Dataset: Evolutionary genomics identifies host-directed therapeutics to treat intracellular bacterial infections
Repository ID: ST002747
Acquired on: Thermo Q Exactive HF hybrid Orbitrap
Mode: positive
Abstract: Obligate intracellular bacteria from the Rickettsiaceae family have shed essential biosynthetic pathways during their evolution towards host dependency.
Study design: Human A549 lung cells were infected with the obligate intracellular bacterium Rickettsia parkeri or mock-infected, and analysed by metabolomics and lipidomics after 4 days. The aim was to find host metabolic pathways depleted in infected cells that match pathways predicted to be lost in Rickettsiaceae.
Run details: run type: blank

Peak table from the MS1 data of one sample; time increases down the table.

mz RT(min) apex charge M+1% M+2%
134.063 4.95 1.0e5 - - -
60.045 4.96 1.1e6 - - -
214.030 4.96 1.7e5 - - -
196.048 4.96 1.5e5 - - -
99.014 4.96 1.5e5 - - -
236.073 4.96 8.4e4 - - -
287.888 4.98 1.5e6 - - -
60.045 4.98 1.2e6 - - -
289.889 4.98 2.9e5 - - -
315.264 4.98 1.7e5 - - -
215.139 4.98 1.2e5 - - -
180.102 4.98 1.1e5 - - -
364.797 4.98 8.8e4 - - -
155.994 4.98 8.6e4 - - -
61.040 4.99 1.1e6 - - -
327.918 4.99 2.7e5 - - -
196.118 4.99 9.0e4 - - -
185.092 4.99 1.6e5 - - -
249.185 4.99 9.8e4 - - -
404.815 4.99 9.6e4 - - -
305.899 5.00 5.5e5 - - -
359.818 5.00 3.0e5 - - -
182.976 5.00 2.6e5 - - -
355.876 5.00 2.0e5 - - -
407.823 5.00 2.0e5 - - -
405.824 5.00 1.7e5 - - -
203.139 5.00 1.6e5 - - -
90.977 5.00 1.0e5 - - -
234.134 5.00 8.7e4 - - -
99.092 5.01 2.5e5 - - -
550.349 5.01 1.3e5 - - -
432.238 5.01 8.5e4 - - -
136.062 5.01 1.0e6 - - -
354.768 5.01 8.2e4 - - -
302.916 5.02 1.7e5 - - -
235.154 5.02 1.2e5 - - -
116.143 5.03 4.7e5 - - -
103.131 5.03 4.1e5 - - -
109.522 5.03 2.2e5 - - -
101.115 5.03 1.7e5 - - -
322.883 5.03 1.2e5 - - -
99.013 5.03 1.1e5 - - -
182.939 5.03 8.9e4 - - -
134.117 5.03 1.5e6 1 6 -
116.082 5.03 3.3e5 - - -
152.995 5.03 1.3e5 - - -
240.232 5.03 1.1e5 - - -
244.154 5.03 1.0e5 - - -
91.054 5.04 2.0e5 - - -
395.795 5.04 1.4e5 - - -
205.017 5.04 8.2e4 - - -
326.920 5.05 3.3e5 - - -
107.070 5.05 2.3e5 - - -
285.893 5.05 2.3e5 - - -
176.103 5.05 1.2e5 - - -
317.889 5.05 1.1e5 - - -
196.174 5.05 3.9e5 - - -
196.180 5.05 2.5e5 - - -
128.082 5.05 1.5e5 - - -
231.121 5.05 1.0e5 - - -
196.185 5.05 8.9e4 - - -
214.101 5.07 6.9e5 - - -
214.099 5.07 6.3e5 - - -
73.076 5.07 3.9e5 - - -
97.514 5.07 2.3e5 - - -
73.065 5.08 1.8e5 - - -
214.149 5.08 1.6e5 - - -
124.059 5.09 1.7e5 - - -
156.138 5.09 1.1e5 - - -
80.049 5.10 8.1e5 - - -
125.082 5.10 1.2e5 - - -
105.954 5.10 8.8e4 - - -
130.123 5.10 8.3e4 - - -
196.187 5.10 9.2e4 - - -
214.029 5.11 2.0e5 - - -
214.973 5.11 9.1e4 - - -
214.074 5.12 2.9e5 - - -
183.985 5.12 2.0e5 - - -
214.145 5.12 2.0e5 - - -
99.014 5.12 1.3e5 - - -
214.080 5.12 5.3e5 - - -
182.976 5.12 2.2e5 - - -
182.977 5.12 1.6e5 - - -
172.169 5.12 1.1e5 - - -
139.087 5.12 8.4e4 - - -
141.952 5.12 8.3e4 - - -
90.977 5.13 1.4e5 - - -
60.081 5.13 1.3e5 - - -
251.127 5.13 8.1e4 - - -
101.096 5.14 1.0e5 - - -
214.070 5.14 1.8e5 - - -
114.128 5.15 4.6e5 - - -
183.031 5.15 9.3e4 - - -
114.160 5.15 9.3e4 - - -
61.040 5.16 1.0e6 - - -
111.092 5.16 1.6e5 - - -
180.022 5.16 1.5e5 - - -
114.055 5.16 1.2e5 - - -
99.014 5.17 1.7e5 - - -
214.029 5.17 1.7e5 - - -
